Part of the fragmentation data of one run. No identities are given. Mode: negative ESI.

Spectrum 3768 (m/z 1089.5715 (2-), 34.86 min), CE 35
555.472, 68 / 556.527, 21 / 634.125, 18 / 811.621, 8 / 862.448, 6 / 938.118, 6 / 1001.946, 10 / 1065.992, 13 / 1074.953, 100 / 1075.658, 29 / 1298.693, 24 / 1299.639, 18 / 1395.612, 6 / 1396.606, 8 / 1575.732, 18 / 1576.674, 13 / 1577.807, 7 / 1587.653, 5 / 1588.760, 10 / 1605.769, 67 / 1606.720, 61 / 1607.733, 25

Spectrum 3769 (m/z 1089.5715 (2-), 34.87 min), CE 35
356.276, 5 / 555.421, 40 / 556.518, 22 / 557.540, 6 / 812.211, 5 / 938.621, 7 / 1002.620, 11 / 1066.427, 8 / 1072.798, 6 / 1074.977, 12 / 1075.757, 71 / 1298.675, 7 / 1299.657, 7 / 1300.672, 11 / 1576.847, 10 / 1577.824, 17 / 1589.435, 5 / 1605.748, 11 / 1606.716, 43 / 1607.680, 47 / 1608.798, 13 / 1995.338, 100

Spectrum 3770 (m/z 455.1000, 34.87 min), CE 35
128.050, 5 / 181.010, 5 / 198.994, 23 / 200.104, 18 / 212.984, 100 / 241.117, 10 / 248.054, 4 / 275.146, 17 / 290.145, 23 / 291.019, 4 / 293.238, 95 / 345.312, 6 / 347.087, 6 / 357.201, 31 / 358.188, 5 / 363.140, 31 / 365.226, 62 / 375.167, 6 / 395.266, 5 / 409.176, 7 / 412.175, 4 / 437.254, 38

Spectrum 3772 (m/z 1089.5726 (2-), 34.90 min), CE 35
555.468, 56 / 556.414, 8 / 811.863, 5 / 862.468, 6 / 880.706, 7 / 937.615, 5 / 938.357, 5 / 1001.731, 10 / 1065.750, 16 / 1072.030, 8 / 1074.794, 100 / 1075.640, 18 / 1298.555, 14 / 1299.743, 7 / 1575.639, 16 / 1576.785, 14 / 1587.692, 16 / 1588.769, 8 / 1605.674, 71 / 1606.716, 46 / 1939.164, 16 / 1998.699, 9

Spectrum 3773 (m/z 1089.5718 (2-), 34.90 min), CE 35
555.501, 59 / 556.378, 5 / 633.954, 6 / 787.272, 6 / 811.690, 5 / 880.583, 9 / 928.719, 5 / 937.406, 7 / 1001.544, 9 / 1065.804, 14 / 1067.674, 5 / 1071.788, 13 / 1074.566, 85 / 1075.266, 20 / 1268.745, 8 / 1298.568, 31 / 1395.708, 11 / 1575.672, 25 / 1587.596, 11 / 1588.731, 6 / 1605.664, 100 / 1606.748, 23

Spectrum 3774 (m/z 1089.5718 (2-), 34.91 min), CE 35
555.450, 76 / 556.469, 17 / 811.846, 7 / 880.578, 9 / 1001.848, 8 / 1002.577, 8 / 1065.946, 16 / 1066.798, 9 / 1071.826, 6 / 1074.972, 100 / 1075.722, 39 / 1268.646, 7 / 1298.677, 15 / 1299.721, 13 / 1396.569, 8 / 1575.698, 13 / 1576.664, 26 / 1577.509, 6 / 1588.734, 8 / 1605.716, 63 / 1606.691, 72 / 1607.698, 23

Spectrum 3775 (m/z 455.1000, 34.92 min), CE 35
127.927, 3 / 180.849, 5 / 199.005, 19 / 200.028, 17 / 213.002, 100 / 241.162, 8 / 254.139, 2 / 272.146, 5 / 275.141, 12 / 290.218, 14 / 293.248, 100 / 327.808, 3 / 345.382, 3 / 347.285, 7 / 357.252, 15 / 363.199, 19 / 365.236, 54 / 375.264, 6 / 395.105, 2 / 410.263, 2 / 437.302, 39 / 446.910, 2

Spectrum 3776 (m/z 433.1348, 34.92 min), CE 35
150.941, 3 / 160.969, 5 / 164.851, 6 / 179.043, 5 / 205.108, 17 / 216.997, 3 / 235.128, 6 / 253.156, 100 / 263.127, 4 / 271.064, 37 / 275.273, 3 / 298.290, 2 / 313.138, 2 / 323.162, 21 / 397.077, 5 / 414.312, 15 / 415.091, 7 / 415.977, 3

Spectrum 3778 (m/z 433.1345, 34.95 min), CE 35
143.062, 11 / 160.859, 3 / 174.943, 4 / 179.077, 5 / 183.085, 2 / 204.990, 20 / 221.154, 4 / 234.977, 3 / 253.040, 100 / 271.070, 40 / 323.231, 22 / 351.154, 3 / 357.336, 2 / 370.190, 2 / 386.980, 7 / 389.349, 6 / 414.354, 10 / 415.248, 9

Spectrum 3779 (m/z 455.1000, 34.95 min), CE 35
127.949, 4 / 180.947, 3 / 199.024, 15 / 200.070, 14 / 212.992, 64 / 241.115, 2 / 248.137, 3 / 275.070, 18 / 290.062, 14 / 293.217, 100 / 345.119, 5 / 347.001, 9 / 357.238, 9 / 363.217, 22 / 365.272, 45 / 375.253, 4 / 393.155, 5 / 395.367, 2 / 409.171, 4 / 437.205, 38

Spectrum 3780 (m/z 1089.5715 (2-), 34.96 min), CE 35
356.473, 8 / 555.482, 56 / 556.482, 31 / 880.518, 8 / 881.578, 9 / 1057.920, 9 / 1066.406, 17 / 1067.381, 13 / 1072.633, 10 / 1075.518, 100 / 1076.231, 56 / 1270.464, 8 / 1299.748, 23 / 1300.755, 20 / 1576.227, 9 / 1577.746, 25 / 1578.975, 11 / 1589.330, 15 / 1605.844, 14 / 1606.631, 61 / 1607.678, 79 / 1608.726, 23

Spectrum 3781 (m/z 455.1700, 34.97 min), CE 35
127.918, 2 / 181.059, 6 / 199.036, 18 / 200.039, 14 / 213.036, 73 / 242.953, 2 / 248.047, 4 / 272.242, 4 / 275.140, 11 / 290.122, 16 / 293.181, 100 / 345.299, 3 / 347.108, 5 / 357.319, 10 / 363.184, 19 / 365.228, 40 / 375.187, 4 / 393.360, 2 / 410.993, 3 / 419.397, 3 / 437.276, 35 / 445.859, 4

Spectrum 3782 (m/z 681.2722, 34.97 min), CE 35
272.199, 3 / 366.371, 4 / 401.333, 3 / 443.448, 2 / 452.293, 9 / 532.297, 14 / 550.202, 25 / 551.346, 2 / 584.158, 2 / 616.533, 4 / 624.512, 3 / 637.510, 3 / 645.288, 11 / 646.220, 4 / 650.023, 5 / 651.013, 3 / 663.255, 100 / 663.981, 6 / 671.652, 7

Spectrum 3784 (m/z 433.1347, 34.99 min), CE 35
143.031, 3 / 157.060, 2 / 160.947, 7 / 175.073, 3 / 178.950, 8 / 193.179, 2 / 204.999, 17 / 221.105, 3 / 235.010, 3 / 253.156, 100 / 263.074, 2 / 271.164, 47 / 312.913, 3 / 323.262, 28 / 342.816, 2 / 389.103, 6 / 398.172, 3 / 414.831, 8

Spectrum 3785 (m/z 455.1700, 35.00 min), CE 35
181.038, 4 / 198.949, 15 / 200.143, 14 / 212.979, 64 / 241.098, 8 / 248.192, 2 / 254.298, 3 / 272.222, 3 / 275.148, 9 / 290.114, 21 / 293.208, 100 / 345.197, 7 / 347.289, 17 / 357.165, 16 / 363.182, 25 / 365.182, 79 / 375.286, 9 / 393.189, 8 / 395.457, 5 / 401.330, 3 / 419.378, 10 / 437.244, 45

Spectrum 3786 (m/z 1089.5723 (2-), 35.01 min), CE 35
555.440, 48 / 556.506, 37 / 633.839, 16 / 731.216, 7 / 881.350, 10 / 1002.704, 21 / 1066.905, 13 / 1072.743, 9 / 1075.356, 100 / 1076.226, 25 / 1081.214, 7 / 1298.673, 8 / 1299.626, 15 / 1301.517, 15 / 1396.833, 7 / 1576.691, 23 / 1577.719, 8 / 1579.167, 10 / 1605.691, 24 / 1606.735, 53 / 1607.777, 42 / 1608.695, 13

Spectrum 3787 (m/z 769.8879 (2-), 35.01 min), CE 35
494.356, 8 / 538.330, 34 / 624.504, 4 / 672.738, 2 / 697.389, 3 / 704.079, 3 / 726.385, 4 / 729.907, 9 / 730.629, 5 / 737.560, 3 / 738.995, 19 / 740.460, 14 / 748.273, 5 / 752.121, 100 / 760.930, 25 / 781.505, 4 / 799.528, 5 / 947.561, 3 / 965.505, 36 / 966.499, 13 / 983.523, 12 / 984.766, 4

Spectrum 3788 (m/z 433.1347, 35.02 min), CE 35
142.976, 14 / 143.891, 3 / 151.061, 10 / 164.959, 7 / 175.065, 4 / 178.893, 17 / 193.207, 6 / 205.154, 31 / 235.063, 10 / 253.067, 100 / 254.072, 19 / 271.167, 46 / 272.152, 37 / 323.187, 17 / 324.260, 15 / 366.748, 4 / 385.251, 5 / 387.965, 7 / 396.106, 4 / 398.117, 9 / 402.375, 7 / 403.289, 4

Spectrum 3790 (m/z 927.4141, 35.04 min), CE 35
534.351, 3 / 535.328, 4 / 632.294, 4 / 649.354, 3 / 746.417, 13 / 747.547, 3 / 763.421, 51 / 764.466, 100 / 891.350, 4 / 906.112, 3 / 910.458, 2

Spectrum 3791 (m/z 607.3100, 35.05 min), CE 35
185.169, 5 / 209.132, 45 / 211.024, 3 / 323.262, 19 / 324.332, 2 / 397.223, 15 / 420.105, 5 / 421.139, 26 / 448.315, 3 / 455.978, 2 / 492.303, 30 / 508.064, 3 / 509.085, 4 / 517.186, 4 / 519.412, 2 / 545.318, 4 / 559.473, 4 / 561.157, 9 / 563.004, 2 / 589.317, 100 / 597.455, 4 / 598.069, 7

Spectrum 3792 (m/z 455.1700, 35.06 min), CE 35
199.059, 18 / 199.948, 12 / 212.984, 78 / 240.966, 4 / 257.192, 4 / 272.194, 4 / 275.153, 15 / 282.211, 4 / 290.119, 16 / 293.188, 100 / 335.228, 3 / 347.200, 11 / 357.197, 25 / 363.198, 22 / 365.248, 55 / 375.238, 3 / 393.412, 7 / 394.753, 4 / 395.368, 10 / 412.417, 4 / 419.259, 4 / 437.220, 46

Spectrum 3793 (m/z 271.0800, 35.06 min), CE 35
108.927, 100 / 150.964, 2 / 209.193, 2 / 225.146, 3 / 253.152, 6

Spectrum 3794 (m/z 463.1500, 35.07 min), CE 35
139.042, 81 / 149.024, 6 / 179.099, 6 / 179.998, 7 / 181.108, 6 / 221.131, 8 / 247.103, 18 / 263.223, 5 / 265.071, 5 / 283.138, 100 / 301.187, 42 / 323.222, 15 / 373.668, 7 / 375.152, 5 / 401.366, 7 / 403.064, 7 / 416.783, 8 / 417.430, 6 / 427.155, 16 / 431.924, 5 / 437.961, 5 / 445.253, 18

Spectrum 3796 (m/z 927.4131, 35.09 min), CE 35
534.418, 6 / 631.437, 5 / 648.266, 6 / 745.357, 8 / 746.345, 4 / 763.368, 100

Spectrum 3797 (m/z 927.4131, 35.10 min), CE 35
534.121, 3 / 535.396, 4 / 631.490, 3 / 632.505, 3 / 648.464, 3 / 649.481, 3 / 746.451, 8 / 763.379, 34 / 764.378, 100 / 768.456, 2 / 891.166, 3 / 906.351, 3 / 909.345, 3 / 910.466, 3

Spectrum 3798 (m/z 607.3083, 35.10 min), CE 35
185.134, 9 / 209.217, 47 / 265.118, 3 / 282.214, 4 / 295.170, 4 / 313.017, 7 / 323.207, 25 / 333.173, 4 / 377.376, 5 / 379.421, 4 / 397.310, 4 / 421.065, 29 / 469.223, 3 / 492.411, 33 / 517.324, 12 / 539.359, 4 / 549.137, 3 / 562.364, 9 / 563.311, 4 / 589.300, 100 / 597.359, 13 / 598.190, 7

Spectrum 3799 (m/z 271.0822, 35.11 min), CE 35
108.968, 100 / 225.184, 2 / 226.966, 6 / 253.072, 3

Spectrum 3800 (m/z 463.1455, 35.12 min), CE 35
138.955, 98 / 193.223, 6 / 196.248, 12 / 223.056, 6 / 234.857, 13 / 265.194, 6 / 271.179, 14 / 283.018, 100 / 298.283, 9 / 301.247, 77 / 323.276, 8 / 325.174, 7 / 337.107, 7 / 370.913, 6 / 401.164, 6 / 417.325, 48 / 418.400, 6 / 419.092, 20 / 420.246, 18 / 427.038, 38 / 431.251, 8 / 445.407, 61

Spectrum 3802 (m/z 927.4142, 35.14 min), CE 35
534.278, 3 / 631.376, 5 / 648.413, 3 / 745.313, 10 / 746.274, 3 / 763.389, 100 / 905.400, 5

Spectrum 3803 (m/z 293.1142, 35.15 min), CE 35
127.936, 100 / 164.020, 4 / 257.059, 10 / 275.182, 91

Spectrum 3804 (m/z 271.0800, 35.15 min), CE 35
100.868, 2 / 108.993, 100 / 225.122, 3 / 253.196, 7

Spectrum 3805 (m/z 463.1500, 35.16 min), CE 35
138.956, 99 / 205.226, 7 / 209.212, 9 / 221.057, 9 / 283.117, 100 / 301.273, 16 / 307.229, 12 / 316.012, 23 / 355.358, 10 / 359.053, 10 / 362.124, 10 / 374.875, 16 / 401.686, 12 / 405.898, 13 / 408.970, 8 / 416.487, 10 / 420.348, 10 / 426.379, 13 / 427.414, 23 / 431.163, 8 / 444.888, 58 / 446.165, 39

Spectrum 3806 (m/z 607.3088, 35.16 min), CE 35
185.184, 3 / 209.066, 40 / 307.026, 7 / 323.058, 20 / 367.219, 3 / 379.354, 6 / 380.831, 3 / 384.298, 7 / 397.284, 17 / 421.162, 24 / 448.783, 3 / 455.330, 8 / 480.925, 5 / 492.352, 37 / 508.511, 6 / 535.142, 3 / 545.032, 3 / 570.850, 12 / 585.365, 6 / 589.451, 100 / 597.717, 7 / 598.744, 26

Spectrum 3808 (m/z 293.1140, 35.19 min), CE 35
127.926, 100 / 164.048, 3 / 256.979, 8 / 257.857, 3 / 275.108, 97

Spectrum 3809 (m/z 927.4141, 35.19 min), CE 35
533.727, 2 / 631.405, 6 / 648.428, 5 / 745.467, 7 / 746.642, 2 / 763.351, 100 / 905.589, 7 / 910.172, 2

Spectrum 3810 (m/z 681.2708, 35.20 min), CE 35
366.028, 4 / 386.241, 3 / 452.156, 9 / 514.362, 5 / 532.237, 11 / 550.256, 22 / 591.215, 3 / 645.396, 11 / 651.455, 2 / 663.322, 100

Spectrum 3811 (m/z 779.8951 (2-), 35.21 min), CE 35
537.406, 4 / 538.032, 2 / 560.055, 3 / 607.372, 5 / 629.379, 3 / 655.378, 3 / 664.138, 3 / 736.331, 12 / 742.446, 3 / 743.796, 2 / 749.330, 21 / 749.963, 7 / 758.220, 100 / 761.456, 9 / 770.500, 5 / 932.282, 3 / 1160.157, 4

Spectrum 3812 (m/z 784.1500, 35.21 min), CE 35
317.085, 10 / 346.193, 22 / 408.098, 10 / 435.122, 7 / 437.191, 94 / 471.229, 17 / 652.057, 16 / 653.271, 30 / 696.777, 7 / 709.732, 13 / 737.893, 26 / 740.012, 21 / 741.744, 9 / 743.505, 17 / 747.559, 15 / 752.787, 100 / 753.584, 9 / 762.433, 41 / 765.410, 7 / 766.402, 23 / 774.332, 32 / 775.556, 7

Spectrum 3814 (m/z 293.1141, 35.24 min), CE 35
127.952, 100 / 163.884, 2 / 246.896, 3 / 257.109, 10 / 275.199, 87

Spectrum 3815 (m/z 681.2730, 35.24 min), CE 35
366.141, 5 / 425.269, 3 / 452.249, 10 / 514.132, 4 / 532.152, 8 / 550.256, 21 / 635.569, 2 / 645.217, 7 / 663.296, 100

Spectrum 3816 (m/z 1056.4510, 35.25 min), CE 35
331.150, 4 / 648.729, 3 / 745.176, 12 / 763.411, 10 / 886.366, 4 / 892.520, 100 / 893.501, 5 / 906.159, 11 / 927.457, 11 / 937.548, 4 / 987.495, 2 / 989.225, 3 / 1011.665, 2 / 1015.611, 3 / 1025.106, 5 / 1033.997, 8 / 1037.726, 11 / 1038.792, 7

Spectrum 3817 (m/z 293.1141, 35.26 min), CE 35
127.999, 68 / 128.997, 44 / 130.003, 5 / 132.093, 2 / 187.151, 8 / 221.952, 3 / 250.042, 4 / 251.212, 3 / 258.005, 9 / 276.073, 100

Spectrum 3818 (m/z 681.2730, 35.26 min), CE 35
366.238, 4 / 435.162, 2 / 452.347, 10 / 453.304, 5 / 484.434, 2 / 514.345, 4 / 532.428, 4 / 533.381, 4 / 549.079, 3 / 550.234, 23 / 551.412, 19 / 645.292, 3 / 663.259, 100 / 664.277, 59 / 672.637, 6

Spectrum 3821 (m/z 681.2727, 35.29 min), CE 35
348.304, 3 / 366.365, 3 / 367.259, 3 / 452.216, 12 / 453.225, 5 / 484.175, 5 / 532.199, 3 / 550.274, 15 / 551.283, 12 / 602.480, 3 / 622.156, 2 / 635.728, 3 / 644.981, 2 / 646.448, 3 / 663.292, 100 / 664.313, 65

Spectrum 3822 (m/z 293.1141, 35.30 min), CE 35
128.049, 60 / 128.956, 29 / 130.120, 3 / 249.315, 3 / 258.061, 10 / 276.054, 100

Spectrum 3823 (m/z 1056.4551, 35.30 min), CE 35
648.147, 2 / 745.305, 4 / 763.366, 10 / 884.957, 2 / 892.392, 100 / 927.534, 4 / 1015.988, 3 / 1024.541, 4 / 1038.578, 6 / 1039.497, 2

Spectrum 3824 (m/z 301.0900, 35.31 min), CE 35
116.099, 4 / 123.909, 22 / 138.946, 100 / 166.936, 2 / 181.052, 6 / 208.977, 4 / 232.984, 5 / 241.265, 8 / 257.193, 5 / 283.072, 8 / 286.130, 4

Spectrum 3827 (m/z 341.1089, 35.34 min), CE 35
100.922, 7 / 112.962, 14 / 118.950, 11 / 130.909, 4 / 142.982, 17 / 149.037, 9 / 161.056, 18 / 179.025, 100 / 198.901, 2 / 257.126, 2 / 267.134, 10 / 280.954, 4 / 294.898, 6 / 296.929, 10 / 313.122, 3 / 322.914, 5

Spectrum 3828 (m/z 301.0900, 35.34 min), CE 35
124.038, 24 / 139.015, 100 / 181.095, 4 / 209.029, 2 / 233.019, 3 / 241.201, 10 / 255.074, 8 / 257.073, 7 / 265.083, 4 / 266.053, 4 / 283.164, 6 / 286.165, 2

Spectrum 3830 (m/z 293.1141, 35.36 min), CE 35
127.980, 100 / 128.929, 57 / 130.094, 4 / 141.058, 5 / 164.872, 3 / 179.174, 3 / 182.954, 3 / 187.161, 3 / 188.173, 2 / 199.062, 7 / 232.158, 4 / 242.215, 2 / 247.763, 6 / 249.121, 9 / 250.002, 7 / 258.055, 14 / 260.125, 2 / 276.173, 97

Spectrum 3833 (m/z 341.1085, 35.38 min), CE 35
100.932, 4 / 112.937, 20 / 118.987, 18 / 122.941, 5 / 124.997, 6 / 130.968, 7 / 143.112, 14 / 160.912, 49 / 178.978, 100 / 192.086, 5 / 209.928, 8 / 220.971, 5 / 232.962, 10 / 255.903, 8 / 267.076, 41 / 278.986, 5 / 297.142, 23 / 305.071, 18 / 310.887, 5 / 313.080, 9 / 322.981, 23 / 326.275, 6

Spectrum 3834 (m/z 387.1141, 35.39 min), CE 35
161.153, 4 / 179.179, 2 / 208.011, 2 / 277.224, 7 / 291.128, 3 / 322.902, 4 / 325.206, 2 / 327.207, 3 / 341.156, 100 / 341.775, 2 / 350.195, 2 / 351.184, 8 / 357.216, 4 / 369.074, 8

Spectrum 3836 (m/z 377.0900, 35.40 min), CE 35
135.966, 2 / 160.971, 5 / 178.911, 2 / 184.976, 2 / 203.129, 2 / 215.041, 6 / 251.151, 3 / 281.047, 8 / 302.958, 7 / 304.892, 5 / 315.337, 3 / 328.992, 2 / 333.277, 6 / 333.921, 4 / 334.714, 2 / 339.311, 4 / 341.106, 100 / 349.157, 2 / 359.165, 16 / 360.424, 3

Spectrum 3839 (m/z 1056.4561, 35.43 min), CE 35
648.550, 3 / 745.490, 7 / 763.474, 12 / 875.438, 5 / 892.475, 100 / 927.216, 3 / 1038.246, 5 / 1039.056, 3

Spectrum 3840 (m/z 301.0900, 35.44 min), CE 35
115.891, 3 / 123.950, 28 / 138.997, 100 / 180.852, 2 / 196.895, 4 / 233.122, 3 / 241.174, 11 / 257.158, 4 / 264.996, 4 / 265.927, 3 / 283.072, 10 / 285.990, 9

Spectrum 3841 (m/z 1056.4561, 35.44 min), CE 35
648.394, 6 / 649.418, 5 / 745.122, 4 / 746.611, 5 / 763.470, 7 / 764.526, 7 / 876.314, 2 / 892.415, 49 / 893.425, 100 / 894.033, 3 / 928.118, 6 / 996.164, 6 / 1011.634, 2 / 1035.023, 3 / 1039.044, 8

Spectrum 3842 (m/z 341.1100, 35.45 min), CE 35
100.928, 7 / 112.863, 22 / 119.013, 21 / 142.968, 15 / 161.064, 20 / 179.002, 100 / 201.031, 7 / 209.000, 9 / 210.111, 30 / 232.947, 38 / 267.150, 85 / 279.130, 24 / 281.176, 9 / 287.189, 23 / 295.058, 25 / 297.195, 25 / 305.214, 16 / 306.107, 9 / 308.228, 8 / 313.109, 8 / 322.303, 18 / 323.269, 44

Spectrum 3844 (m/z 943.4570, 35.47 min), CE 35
486.399, 96 / 584.379, 40 / 601.375, 68 / 681.261, 20 / 742.426, 5 / 816.581, 5 / 840.043, 4 / 844.627, 4 / 860.207, 7 / 868.603, 13 / 881.444, 5 / 886.185, 8 / 899.546, 7 / 907.116, 10 / 912.734, 5 / 913.572, 9 / 919.101, 11 / 919.920, 6 / 921.580, 16 / 925.282, 100 / 926.530, 23 / 928.540, 10

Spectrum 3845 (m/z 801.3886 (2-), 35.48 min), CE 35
540.426, 40 / 556.419, 10 / 583.931, 11 / 592.934, 10 / 647.965, 28 / 655.272, 11 / 656.929, 100 / 657.610, 25 / 669.353, 26 / 670.747, 10 / 685.489, 47 / 761.436, 16 / 770.709, 26 / 779.661, 58 / 783.331, 54 / 784.059, 12 / 786.077, 29 / 786.733, 27 / 787.619, 19 / 792.261, 20 / 915.450, 31 / 1272.369, 14

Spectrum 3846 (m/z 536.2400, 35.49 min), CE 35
197.211, 22 / 206.125, 5 / 211.109, 4 / 224.082, 20 / 241.117, 100 / 259.182, 6 / 276.117, 9 / 372.048, 4 / 438.398, 5 / 450.102, 6 / 465.684, 4 / 474.789, 4 / 490.035, 9 / 492.367, 5 / 500.110, 9 / 501.243, 15 / 516.112, 5 / 517.235, 7 / 518.351, 12 / 519.430, 27 / 521.212, 11 / 526.336, 20

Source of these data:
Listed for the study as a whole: food metagenome, blank sample
MS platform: LTQ-FT (Thermo Fisher Scientific)
Sample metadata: food: Pork sausage Vienna; organism: food metagenome
Dataset: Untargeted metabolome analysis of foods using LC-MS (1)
